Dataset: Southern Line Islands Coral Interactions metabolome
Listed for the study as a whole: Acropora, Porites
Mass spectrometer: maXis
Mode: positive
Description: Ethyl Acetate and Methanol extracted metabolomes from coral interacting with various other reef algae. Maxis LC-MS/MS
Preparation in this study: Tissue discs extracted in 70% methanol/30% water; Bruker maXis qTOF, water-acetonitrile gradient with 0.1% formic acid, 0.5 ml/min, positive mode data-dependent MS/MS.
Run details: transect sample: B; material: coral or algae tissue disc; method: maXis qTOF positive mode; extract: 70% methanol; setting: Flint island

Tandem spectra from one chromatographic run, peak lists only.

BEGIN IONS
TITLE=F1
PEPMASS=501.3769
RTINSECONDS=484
501.3800 999
111.0831 296
195.0824 285
162.0914 270
172.1270 260
301.2193 260
123.1187 250
423.3912 250
164.1555 240
173.1338 240
193.1219 235
411.2468 229
373.1546 224
251.1282 219
335.2240 219
361.2328 219
471.2354 219
133.1032 214
193.0832 214
299.1951 214
173.0946 209
329.2166 209
357.1515 209
441.2929 209
444.2161 209
499.3280 209
115.9645 204
299.9150 204
343.2010 204
346.9827 204
421.8078 204
447.3299 204
191.1714 199
445.3326 199
115.0639 194
335.1766 194
END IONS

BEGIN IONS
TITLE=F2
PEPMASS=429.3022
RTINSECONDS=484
222.8394 999
131.0013 980
241.0811 943
135.1179 906
311.1586 906
149.0708 851
321.7837 851
208.1253 832
343.1960 814
234.0776 795
173.0579 777
191.0723 777
304.1696 777
369.1477 777
385.1879 777
337.2386 758
137.0703 740
237.1816 740
121.1019 721
199.1087 721
371.2884 721
137.0936 703
387.2845 703
427.3166 703
163.0761 684
214.1230 684
211.0123 666
405.3270 666
192.9505 647
235.0622 647
130.9307 629
135.0783 629
303.2088 629
356.8168 629
118.0398 610
371.2424 610
END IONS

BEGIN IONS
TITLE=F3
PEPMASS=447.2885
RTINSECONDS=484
447.2909 999
445.2924 428
277.1367 274
187.0250 263
328.2459 263
355.9751 263
402.2954 263
431.3092 263
411.3033 258
387.1670 247
337.1581 241
373.2546 241
444.2371 241
156.9434 236
231.0938 236
275.1985 236
345.1795 236
405.2709 236
251.1251 230
123.1143 225
431.2618 225
444.4343 225
407.8112 220
134.0924 214
135.0899 214
235.1690 203
385.2152 203
170.9280 198
349.2107 198
159.0323 192
237.1448 192
387.2179 192
179.1057 187
197.0834 187
221.1550 187
225.0882 187
END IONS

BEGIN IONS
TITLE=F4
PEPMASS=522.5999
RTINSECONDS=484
522.5953 999
98.9901 439
235.1031 402
123.0488 359
194.9906 359
243.1126 359
179.1030 352
184.0689 345
390.3063 345
386.9751 331
418.1776 316
159.1227 309
374.3051 309
104.1073 302
137.0959 302
315.1596 302
480.3260 302
368.4482 295
369.9244 295
447.3426 295
519.4014 295
139.0793 288
185.1110 288
349.1959 280
350.2343 280
221.0751 273
413.2512 273
503.3834 273
251.0841 266
379.3005 266
502.3479 266
117.0924 259
125.0608 259
178.0896 259
433.1776 259
147.1163 251
END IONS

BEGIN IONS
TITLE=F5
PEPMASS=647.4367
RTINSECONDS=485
343.1954 999
361.2029 554
344.1973 514
327.2166 169
645.4810 128
362.2096 122
645.4170 88
277.0075 81
345.2263 77
384.2236 76
645.3222 76
197.0639 72
399.2274 62
277.1831 60
551.1851 60
351.1475 59
191.1191 58
213.1717 55
284.0814 55
418.1491 55
446.3454 55
376.3089 54
410.2223 54
415.2969 54
183.0938 53
363.2115 53
582.2737 53
221.1461 52
293.1564 52
297.1357 52
330.2285 51
273.2013 49
360.2235 49
385.2230 49
587.4240 49
644.4770 49
END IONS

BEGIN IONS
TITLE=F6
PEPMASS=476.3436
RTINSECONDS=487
343.1920 999
419.2446 835
474.2426 808
133.0848 780
361.1906 753
211.0990 698
122.0983 630
265.1134 616
439.3759 616
109.1023 602
307.2144 602
417.2135 602
349.2404 588
223.1723 575
335.3442 575
390.3534 575
315.1349 547
175.1536 534
194.0302 534
236.9793 534
247.2199 534
325.2310 534
473.4240 534
189.0857 520
363.1641 520
258.1789 506
321.1164 506
328.2206 506
330.2177 506
468.6724 506
476.3485 506
325.0875 493
340.3524 493
387.2766 493
473.3504 493
474.3801 493
END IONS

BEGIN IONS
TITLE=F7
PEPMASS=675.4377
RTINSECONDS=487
349.2101 999
343.1950 767
600.3498 662
369.2000 616
457.0088 616
109.0743 581
407.2004 581
441.2385 558
319.2269 534
352.8726 523
364.2692 500
369.0903 500
407.9638 500
111.0055 488
249.0948 488
279.1548 488
327.1974 488
385.2581 488
243.9325 476
275.1258 476
387.2201 465
167.1088 453
223.0950 453
278.9254 441
293.1257 441
371.1539 441
269.2156 430
321.2056 430
335.2568 430
371.2270 430
385.1878 430
359.2533 418
374.2434 418
375.2529 418
375.2876 418
377.3338 418
END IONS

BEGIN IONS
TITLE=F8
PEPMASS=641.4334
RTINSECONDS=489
641.4412 999
166.0901 519
430.2909 488
333.2444 435
289.2336 427
215.1348 420
223.1217 397
102.0711 381
351.1660 381
159.1327 374
339.1967 366
137.1076 359
317.2086 359
470.2679 359
572.3840 359
578.5623 351
331.2600 343
333.2808 343
229.1223 336
280.1300 328
288.1312 328
639.3811 328
361.1835 313
376.3259 313
155.1557 305
294.2478 305
619.6479 305
201.1585 297
269.0719 297
507.2577 297
606.3923 297
363.2821 290
567.7697 290
251.1817 282
277.1068 282
312.1844 282
END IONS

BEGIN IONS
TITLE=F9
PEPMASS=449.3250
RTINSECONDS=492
447.3001 999
347.2717 561
137.0632 473
431.3127 438
367.2188 430
111.1103 421
235.1352 421
401.2738 421
278.1746 412
389.2255 412
247.1259 394
293.1289 394
405.3708 386
237.1201 377
167.0311 359
185.1190 359
219.0584 359
223.0918 359
309.1569 350
385.2071 350
449.3187 350
119.0821 342
168.9612 342
213.0147 342
279.1680 333
339.2882 333
189.1211 324
388.2404 324
321.1697 315
430.2990 315
123.0788 298
313.2120 298
335.1691 298
361.2552 298
434.9769 298
446.3199 298
END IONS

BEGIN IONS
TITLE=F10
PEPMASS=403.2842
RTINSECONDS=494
385.2729 999
182.0905 466
388.2876 449
220.1025 400
259.1744 400
179.1429 383
363.2817 383
129.0201 366
283.2566 366
343.1560 366
282.8715 358
317.2263 358
321.2233 358
371.2614 358
281.2103 350
175.0798 333
261.1198 333
347.2087 333
221.1194 308
237.1846 308
267.1914 308
183.0640 300
237.1079 300
359.1627 300
109.1013 291
345.1683 291
374.0854 291
401.1942 291
263.1660 283
213.1077 275
272.9183 275
386.2779 275
299.2259 266
347.2533 258
96.0147 250
289.1625 250
END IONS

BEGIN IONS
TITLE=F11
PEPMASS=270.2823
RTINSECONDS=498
123.0127 999
174.1251 935
111.1188 838
118.9150 774
169.1113 709
97.0609 644
124.9940 644
215.0414 644
219.0914 612
252.0974 580
185.8428 548
147.1138 516
152.9793 483
188.0007 435
268.1683 387
107.0838 161
END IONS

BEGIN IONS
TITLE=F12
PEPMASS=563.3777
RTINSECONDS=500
561.3712 999
563.3784 670
179.0738 346
333.2810 312
561.4044 296
101.0622 285
387.2219 279
91.0756 268
215.0619 268
229.1887 262
367.1429 257
164.0893 251
335.2934 251
544.2311 251
155.1063 246
207.9302 240
259.2034 240
278.1350 240
163.0787 234
205.1214 234
430.2251 234
222.8781 229
411.8607 229
221.1788 223
308.0000 223
313.2159 223
561.4191 223
123.0812 218
359.2535 218
475.1234 218
127.0856 212
561.2963 212
173.0135 206
220.1145 206
279.1284 206
501.3271 206
END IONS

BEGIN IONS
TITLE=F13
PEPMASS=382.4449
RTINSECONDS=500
269.1570 999
134.1040 911
275.1524 876
211.0037 841
177.0924 823
325.2203 806
114.0904 754
152.1558 719
109.0972 648
212.1328 648
264.7960 631
140.9161 596
143.1648 596
270.3174 596
360.9720 596
170.9983 578
273.1060 578
163.1448 561
123.1187 526
209.0424 526
255.1213 491
343.2189 438
365.2006 438
225.0435 403
313.1736 403
289.1627 245
345.1353 105
END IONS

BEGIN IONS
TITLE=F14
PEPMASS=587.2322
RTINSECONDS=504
587.2274 999
158.9644 303
544.2413 303
453.2339 285
585.4223 253
435.2594 244
139.0721 235
528.2016 230
193.0831 221
291.1831 212
585.3873 208
502.4045 203
551.3904 203
223.0978 199
252.0720 199
421.2600 199
324.1407 194
431.3442 194
265.0647 190
585.5053 190
386.1531 185
173.0159 181
205.0785 181
431.2409 181
545.1317 181
559.2277 181
585.3271 181
400.2379 176
469.3317 176
481.8143 176
489.4240 176
543.2332 176
281.1302 172
324.8972 172
349.2217 172
390.3061 172
END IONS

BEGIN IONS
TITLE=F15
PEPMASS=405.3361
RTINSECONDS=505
250.1777 999
403.3298 763
150.0883 493
277.1234 381
387.2412 381
293.1359 354
168.0982 347
181.0526 333
193.1523 319
145.0690 305
203.1081 305
223.0890 298
347.2125 298
123.1164 291
345.0981 291
247.0978 278
279.2146 278
343.2039 270
239.1165 264
307.2422 264
289.1354 257
337.1946 250
365.1053 250
191.0668 243
191.1136 243
265.8560 243
323.3206 243
113.0594 236
235.0926 229
291.1356 229
403.0621 229
98.9801 222
297.2324 222
329.9211 222
133.1031 215
221.1727 215
END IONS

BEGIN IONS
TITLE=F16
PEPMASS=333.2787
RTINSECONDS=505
107.0858 999
134.1223 796
207.1358 780
247.1698 780
109.1034 765
295.1840 765
110.9761 687
204.1078 687
213.0642 687
104.0207 640
95.0847 624
220.1822 624
287.1624 624
125.0964 609
255.1434 609
113.0975 577
175.1193 577
239.1227 562
244.0599 546
267.1166 546
121.0984 531
266.1773 531
145.1002 515
215.1464 500
136.0074 484
143.0885 484
144.0090 484
145.0211 484
284.1081 484
97.9886 468
163.0811 468
205.0757 468
333.2772 468
176.1427 453
163.1116 390
331.2167 390
END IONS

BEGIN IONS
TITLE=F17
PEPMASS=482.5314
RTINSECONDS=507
482.5334 999
480.5167 502
480.5659 456
371.2212 404
464.5262 375
142.9410 335
219.1763 306
121.1041 300
123.0811 300
319.2182 300
161.1299 277
257.9871 277
254.2856 266
426.2175 266
98.0142 260
123.0436 260
394.2363 260
237.1202 254
251.0903 254
235.1750 243
390.3416 243
280.9935 231
282.1356 231
311.1901 225
479.2709 225
164.1172 219
253.1603 219
261.1455 219
427.3194 214
439.3216 214
465.5098 214
247.2136 208
475.2403 208
282.3128 202
465.5580 202
201.0597 196
END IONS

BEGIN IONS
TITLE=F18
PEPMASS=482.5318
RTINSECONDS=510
482.5285 999
464.5206 531
258.2749 327
254.2833 310
220.9420 251
257.2556 234
295.1978 230
312.2444 221
261.1488 217
298.1494 213
321.2662 213
439.1841 204
137.1379 200
162.1573 191
372.2324 187
193.0803 183
313.2101 183
104.1203 179
301.2401 179
123.1175 174
169.0829 174
193.0879 174
480.5535 174
139.1098 170
203.1819 170
287.3176 170
315.1102 170
420.9580 170
431.3693 170
357.1928 166
437.0969 166
465.5244 166
175.1088 162
282.3269 162
191.0641 157
345.3127 157
END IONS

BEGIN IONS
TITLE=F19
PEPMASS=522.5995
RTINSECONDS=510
522.5956 999
431.4147 276
481.2468 276
115.0575 259
106.0667 247
167.1474 247
219.1351 238
123.0798 225
169.1036 221
301.2159 221
417.2136 217
379.2384 204
408.2574 204
519.2723 204
302.2046 200
197.0974 196
225.1091 196
335.2568 191
394.2048 191
123.0414 187
355.9826 187
370.2269 187
377.1754 187
181.1063 183
295.2012 183
327.1182 183
352.9811 183
342.2093 179
323.1562 174
347.3165 174
363.1798 174
457.3110 174
520.4189 174
347.2163 170
111.1167 166
249.1514 166
END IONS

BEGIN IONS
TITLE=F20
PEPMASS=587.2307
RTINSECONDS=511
587.2289 999
361.2706 218
319.2609 161
264.1744 157
543.2414 157
584.4658 154
289.1524 116
317.2300 109
319.2289 109
415.3172 109
123.0811 107
223.0890 107
253.1033 107
254.1461 107
347.2311 104
277.1765 102
339.2151 102
97.0648 100
295.1875 100
373.3468 100
467.3377 100
527.2022 100
333.2754 98
481.2948 98
499.3952 98
107.0838 95
151.1435 95
318.2624 95
528.2018 95
135.1153 93
164.9214 93
248.2035 93
260.1174 93
482.2166 93
199.1565 91
301.1882 91
END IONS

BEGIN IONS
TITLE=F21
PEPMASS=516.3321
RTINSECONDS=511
516.3247 999
261.1134 782
267.1329 643
514.2388 519
193.1275 441
514.3500 403
223.0742 395
258.2429 380
393.2135 380
471.2958 380
109.1013 372
272.2218 372
459.3093 372
400.2555 364
175.1114 356
205.1214 356
235.1321 356
253.1825 356
513.3354 356
279.1116 349
177.0855 341
301.2055 341
404.2061 333
266.1382 325
371.2189 318
226.9763 310
248.1220 310
329.1841 310
291.1595 302
331.2492 302
473.3591 294
495.2358 294
218.9996 287
249.1451 287
287.1355 287
347.1792 287
END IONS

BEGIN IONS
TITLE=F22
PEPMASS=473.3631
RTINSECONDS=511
473.3618 999
413.3361 424
179.0684 296
123.1165 273
172.1174 273
163.1066 262
274.7430 257
137.0936 251
197.0806 251
303.1845 251
133.0963 246
193.0573 246
271.0835 246
416.2912 246
471.3709 240
152.9917 234
408.2292 234
443.2518 234
179.1376 229
355.2432 229
386.7245 229
471.2368 229
189.0912 223
193.0876 223
157.1255 218
242.1143 218
247.2418 218
373.2776 218
385.2347 218
413.1985 218
163.0049 212
177.0897 212
287.1591 212
378.1810 212
385.1878 212
233.0798 206
END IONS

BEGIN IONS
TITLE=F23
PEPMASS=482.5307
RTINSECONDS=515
482.5285 999
258.2757 192
464.5152 171
254.2808 161
177.1162 159
282.3188 110
391.2467 98
245.9292 96
232.2572 94
255.2993 94
138.1350 91
107.0859 87
199.0975 87
480.5119 82
259.2852 80
426.3327 80
85.0292 79
230.2435 79
240.2629 79
318.1844 79
244.0383 77
195.1019 75
209.1546 75
319.2148 75
331.3797 75
123.1165 73
147.0318 73
173.0789 73
211.1223 73
287.1356 73
424.2599 73
226.2559 72
243.1219 72
286.3099 72
342.2388 72
107.9651 70
END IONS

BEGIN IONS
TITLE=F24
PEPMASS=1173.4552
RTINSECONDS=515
587.2289 999
588.2356 326
589.2433 157
587.2961 151
459.3308 121
377.2064 96
241.1120 86
339.1272 82
377.2373 82
768.3022 82
586.5706 78
587.3854 72
737.4377 68
839.1146 68
683.1413 66
1039.8877 64
431.2743 60
722.3445 54
351.2147 52
422.8836 52
591.1395 52
657.3430 50
438.9965 46
785.4993 44
413.2755 42
491.2621 42
741.1772 42
513.2239 36
1134.8123 36
325.1199 34
326.1722 30
791.3841 28
535.5093 24
600.1354 24
END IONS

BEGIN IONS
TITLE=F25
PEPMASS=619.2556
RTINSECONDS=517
619.2558 999
563.3646 395
332.2957 351
617.4526 351
617.4108 345
260.1077 327
175.1299 314
237.1141 314
107.0859 302
139.0769 302
135.1223 296
231.1180 290
349.3223 290
559.3267 290
569.2125 290
235.1249 278
435.0436 278
518.3859 278
149.0660 271
158.9595 265
280.0501 265
423.2806 265
203.1110 259
265.1425 259
307.1098 259
586.3149 259
267.1557 253
273.1848 253
333.2801 253
365.1814 253
616.8867 253
335.2094 240
349.1647 240
427.2413 240
461.2607 240
557.4267 240
END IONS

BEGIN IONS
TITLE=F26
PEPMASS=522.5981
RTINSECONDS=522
522.5958 999
121.0624 220
481.2469 218
479.2577 155
519.2924 155
519.3621 150
312.9691 133
123.1221 128
400.2778 128
405.2547 125
175.1166 118
510.5397 115
140.1492 113
216.9221 113
424.4892 113
123.0425 110
193.1965 110
210.1487 108
249.1795 108
276.9213 108
193.0859 105
256.2668 105
433.2892 105
459.4414 105
465.1114 105
465.2530 105
267.1215 103
269.2155 103
196.1066 100
445.4122 100
482.9903 100
95.1080 98
185.1164 98
281.2003 98
439.3173 98
519.3329 98
END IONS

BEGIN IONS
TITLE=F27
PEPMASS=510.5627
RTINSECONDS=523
510.5609 999
282.3173 125
492.5478 104
254.2855 75
255.2910 64
258.2785 55
493.5623 55
286.3129 45
213.1136 32
259.2787 28
494.5382 27
268.2929 25
311.1199 24
185.1110 21
347.2274 21
187.0958 21
310.3586 21
105.1076 20
109.0992 20
137.0610 20
408.2494 20
466.4346 20
198.9992 20
310.2219 20
111.0789 19
370.9088 19
183.1341 19
227.0243 19
340.4002 18
443.2350 18
508.3691 18
453.3020 18
207.1330 18
230.1357 18
242.2785 18
259.1264 18
END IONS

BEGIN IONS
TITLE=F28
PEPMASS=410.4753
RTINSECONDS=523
410.4701 999
187.2319 126
189.0939 97
179.1216 94
227.1113 89
219.0998 84
215.2545 82
123.1165 80
163.0430 79
237.1724 79
149.1340 77
165.0864 77
323.2322 77
125.1343 75
125.0208 73
125.0987 73
199.1115 73
124.1189 72
158.1525 72
214.2554 72
272.2087 72
389.2100 72
299.8013 70
112.9981 68
243.1405 68
353.2827 68
121.1041 67
330.2141 67
301.2090 65
361.1609 65
371.1557 65
288.1211 63
158.1926 60
174.0963 60
221.1254 60
356.7040 60
END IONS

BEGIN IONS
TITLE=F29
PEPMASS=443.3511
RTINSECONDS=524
443.3477 999
441.3439 398
90.9788 175
217.1245 165
314.2064 158
410.2625 155
353.3401 151
249.1420 144
332.2824 144
191.0613 141
319.1827 141
308.0313 137
333.2010 137
315.2197 134
274.9575 130
290.1313 130
301.1710 130
333.2918 130
291.1629 127
357.2267 127
427.7845 127
305.0936 124
407.2527 124
108.0561 117
385.2465 117
135.1153 113
136.0748 113
375.1488 113
387.1904 113
399.2274 113
109.1013 110
384.1768 110
277.1015 106
356.1404 106
361.2064 106
164.9265 103
END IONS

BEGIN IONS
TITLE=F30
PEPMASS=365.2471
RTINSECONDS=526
106.0339 999
245.1494 999
108.0602 944
178.1268 944
135.0551 870
149.1413 870
99.0851 851
345.2091 814
123.0392 777
129.0721 777
191.0503 777
147.1186 759
149.0250 759
300.9188 722
97.1001 666
217.1157 666
207.0757 629
223.1574 629
123.1231 611
249.1074 611
270.3172 611
307.1028 592
193.0168 574
363.2006 574
298.2078 555
363.2320 555
263.1693 518
287.1136 518
263.1144 500
303.1187 296
333.8588 222
END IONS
